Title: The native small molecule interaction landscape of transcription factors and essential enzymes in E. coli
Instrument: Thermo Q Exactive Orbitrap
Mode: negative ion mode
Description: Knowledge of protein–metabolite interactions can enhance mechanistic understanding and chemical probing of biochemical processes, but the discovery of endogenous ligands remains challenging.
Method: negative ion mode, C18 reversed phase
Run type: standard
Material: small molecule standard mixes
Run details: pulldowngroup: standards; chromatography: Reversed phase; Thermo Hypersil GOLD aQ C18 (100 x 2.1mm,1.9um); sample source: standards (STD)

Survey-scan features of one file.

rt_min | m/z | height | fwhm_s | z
8.61 | 174.990 | 8.8e4 | 7 | -
8.63 | 591.463 | 1.2e5 | 5 | -
8.63 | 621.839 | 1.0e5 | 21 | -
8.64 | 545.896 | 1.1e5 | 15 | -
8.64 | 465.234 | 9.1e4 | 14 | -
8.64 | 788.827 | 8.7e4 | 6 | -
8.66 | 490.898 | 1.1e5 | 6 | -
8.67 | 336.922 | 1.1e5 | 6 | -
8.67 | 299.258 | 8.8e4 | 9 | -
8.69 | 790.632 | 1.0e5 | 4 | -
8.69 | 481.337 | 9.3e4 | 5 | -
8.70 | 646.856 | 9.6e4 | 34 | -
8.70 | 605.586 | 8.9e4 | 7 | -
8.72 | 567.881 | 1.1e5 | 15 | -
8.72 | 373.961 | 1.1e5 | 28 | -
8.72 | 538.848 | 1.0e5 | 7 | -
8.72 | 347.170 | 9.7e4 | 9 | -
8.72 | 296.995 | 9.7e4 | 6 | -
8.72 | 749.799 | 9.0e4 | 8 | -
8.73 | 880.755 | 1.1e5 | 47 | -
8.73 | 294.946 | 1.1e5 | 10 | -
8.73 | 766.578 | 9.1e4 | 6 | -
8.73 | 461.239 | 8.8e4 | 7 | -
8.75 | 694.787 | 1.1e5 | 12 | -
8.75 | 459.924 | 9.8e4 | 20 | -
8.75 | 622.835 | 9.5e4 | 8 | -
8.75 | 832.819 | 9.1e4 | 9 | -
8.76 | 619.895 | 1.0e5 | 13 | -
8.76 | 271.118 | 9.6e4 | 15 | -
8.79 | 894.788 | 9.1e4 | 7 | -
8.81 | 459.326 | 1.0e5 | 24 | -
8.81 | 588.938 | 9.5e4 | 10 | -
8.82 | 269.212 | 1.2e5 | 7 | -
8.82 | 621.839 | 9.5e4 | 17 | -
8.82 | 788.828 | 9.4e4 | 9 | -
8.82 | 428.965 | 9.4e4 | 12 | -
8.82 | 522.854 | 9.2e4 | 12 | -
8.84 | 846.799 | 1.2e5 | 9 | -
8.84 | 423.384 | 1.1e5 | 15 | -
8.84 | 460.919 | 1.1e5 | 17 | -
8.85 | 778.541 | 8.9e4 | 10 | -
8.87 | 243.123 | 1.0e5 | 25 | -
8.87 | 316.911 | 7.9e4 | 6 | -
8.90 | 210.994 | 1.2e5 | 59 | -
8.90 | 750.849 | 1.1e5 | 6 | -
8.92 | 536.923 | 1.1e5 | 17 | -
8.92 | 341.160 | 9.3e4 | 7 | -
8.92 | 780.598 | 8.8e4 | 8 | -
8.92 | 619.895 | 8.4e4 | 7 | -
8.93 | 605.862 | 9.8e4 | 13 | -
8.95 | 674.848 | 1.1e5 | 75 | -
8.95 | 261.990 | 1.1e5 | 14 | -
8.95 | 845.557 | 1.0e5 | 6 | -
8.95 | 229.025 | 9.9e4 | 34 | -
8.98 | 879.623 | 1.0e5 | 14 | -
8.98 | 344.906 | 1.0e5 | 25 | -
9.01 | 391.901 | 1.2e5 | 25 | -
9.01 | 788.827 | 8.8e4 | 9 | -
9.02 | 375.959 | 1.1e5 | 35 | -
9.05 | 476.849 | 9.8e4 | 17 | -
9.07 | 834.820 | 1.1e5 | 7 | -
9.07 | 690.826 | 1.1e5 | 26 | -
9.07 | 913.618 | 1.1e5 | 14 | -
9.07 | 846.798 | 9.6e4 | 12 | -
9.07 | 271.118 | 9.4e4 | 10 | -
9.07 | 733.820 | 8.7e4 | 6 | -
9.08 | 878.754 | 9.7e4 | 12 | -
9.08 | 832.819 | 8.8e4 | 6 | -
9.10 | 573.850 | 9.6e4 | 12 | -
9.11 | 347.171 | 1.0e5 | 12 | -
9.13 | 336.922 | 1.1e5 | 24 | -
9.13 | 656.817 | 1.1e5 | 5 | -
9.13 | 373.961 | 9.1e4 | 8 | -
9.13 | 162.979 | 8.7e4 | 8 | -
9.14 | 894.788 | 1.1e5 | 5 | -
9.14 | 377.921 | 1.0e5 | 20 | -
9.14 | 316.911 | 8.5e4 | 15 | -
9.16 | 323.978 | 1.2e5 | 79 | -
9.16 | 344.307 | 1.1e5 | 13 | -
9.16 | 766.826 | 1.1e5 | 7 | -
9.16 | 157.122 | 9.7e4 | 23 | -
9.16 | 286.974 | 9.6e4 | 10 | -
9.17 | 308.926 | 1.2e5 | 71 | -
9.17 | 307.077 | 1.2e5 | 37 | -
9.17 | 459.924 | 1.1e5 | 31 | -
9.17 | 257.139 | 7.9e4 | 8 | -
9.19 | 908.765 | 1.1e5 | 15 | -
9.20 | 913.619 | 1.0e5 | 8 | -
9.20 | 321.945 | 9.6e4 | 12 | -
9.22 | 501.133 | 1.0e5 | 5 | -
9.23 | 261.990 | 9.7e4 | 11 | -
9.25 | 447.223 | 9.8e4 | 22 | -
9.25 | 352.969 | 9.1e4 | 13 | -
9.26 | 391.900 | 1.1e5 | 15 | -
9.26 | 680.861 | 9.7e4 | 12 | -
9.26 | 601.863 | 9.3e4 | 5 | -
9.26 | 408.864 | 8.1e4 | 7 | -
9.28 | 358.980 | 1.2e5 | 105 | -
9.28 | 435.296 | 9.8e4 | 17 | -
9.29 | 269.212 | 9.7e4 | 26 | -
9.29 | 162.979 | 9.7e4 | 17 | -
9.31 | 243.123 | 9.5e4 | 8 | -
9.34 | 346.963 | 1.1e5 | 6 | -
9.36 | 684.827 | 9.0e4 | 12 | -
9.37 | 321.945 | 1.0e5 | 7 | -
9.37 | 208.960 | 9.6e4 | 19 | -
9.39 | 788.827 | 1.1e5 | 14 | -
9.39 | 508.874 | 1.0e5 | 9 | -
9.42 | 601.863 | 1.2e5 | 7 | -
9.43 | 762.775 | 1.2e5 | 10 | -
9.43 | 665.831 | 1.2e5 | 8 | -
9.43 | 460.885 | 1.1e5 | 27 | -
9.46 | 652.847 | 1.1e5 | 12 | -
9.46 | 865.777 | 1.0e5 | 11 | -
9.46 | 332.023 | 9.9e4 | 6 | -
9.46 | 313.150 | 9.5e4 | 7 | -
9.46 | 351.973 | 9.5e4 | 6 | -
9.48 | 341.196 | 9.8e4 | 10 | -
9.49 | 421.280 | 9.4e4 | 8 | -
9.51 | 335.997 | 1.2e5 | 43 | -
9.51 | 476.849 | 9.9e4 | 9 | -
9.52 | 834.761 | 1.2e5 | 8 | -
9.52 | 552.866 | 9.6e4 | 12 | -
9.52 | 209.997 | 9.2e4 | 19 | -
9.52 | 556.924 | 8.4e4 | 6 | -
9.54 | 474.865 | 1.1e5 | 15 | -
9.54 | 524.911 | 1.1e5 | 12 | -
9.54 | 373.961 | 1.1e5 | 21 | -
9.54 | 688.880 | 1.1e5 | 42 | -
9.54 | 157.122 | 1.1e5 | 17 | -
9.54 | 507.514 | 9.1e4 | 9 | -
9.55 | 362.905 | 1.1e5 | 16 | -
9.55 | 460.920 | 1.1e5 | 34 | -
9.55 | 548.905 | 1.1e5 | 12 | -
9.57 | 269.212 | 1.0e5 | 9 | -
9.57 | 227.966 | 9.4e4 | 11 | -
9.60 | 616.894 | 1.1e5 | 7 | -
9.60 | 558.923 | 9.7e4 | 14 | -
9.61 | 908.765 | 1.1e5 | 13 | -
9.61 | 381.337 | 1.1e5 | 14 | -
9.61 | 686.882 | 9.4e4 | 15 | -
9.61 | 190.986 | 8.7e4 | 8 | -
9.61 | 348.924 | 8.4e4 | 8 | -
9.63 | 375.959 | 1.1e5 | 4 | -
9.63 | 490.829 | 1.1e5 | 15 | -
9.63 | 364.901 | 1.0e5 | 5 | -
9.64 | 465.234 | 8.4e4 | 8 | -
9.66 | 619.894 | 1.1e5 | 43 | -
9.66 | 733.820 | 1.1e5 | 27 | -
9.66 | 702.541 | 9.8e4 | 7 | -
9.68 | 341.196 | 1.1e5 | 8 | -
9.68 | 253.979 | 1.0e5 | 21 | -
9.71 | 508.874 | 1.0e5 | 8 | -
9.71 | 654.870 | 1.0e5 | 15 | -
9.71 | 546.891 | 9.8e4 | 7 | -
9.71 | 271.103 | 8.7e4 | 6 | -
9.72 | 735.820 | 1.2e5 | 25 | -
9.72 | 568.877 | 1.0e5 | 5 | -
9.74 | 191.945 | 8.7e4 | 9 | -
9.77 | 766.827 | 1.0e5 | 15 | -
9.78 | 229.025 | 1.1e5 | 26 | -
9.84 | 326.936 | 1.1e5 | 7 | -
9.86 | 804.807 | 1.2e5 | 6 | -
9.86 | 269.212 | 1.0e5 | 13 | -
9.86 | 834.763 | 9.0e4 | 6 | -
9.89 | 381.337 | 9.4e4 | 4 | -
9.92 | 589.882 | 8.2e4 | 6 | -
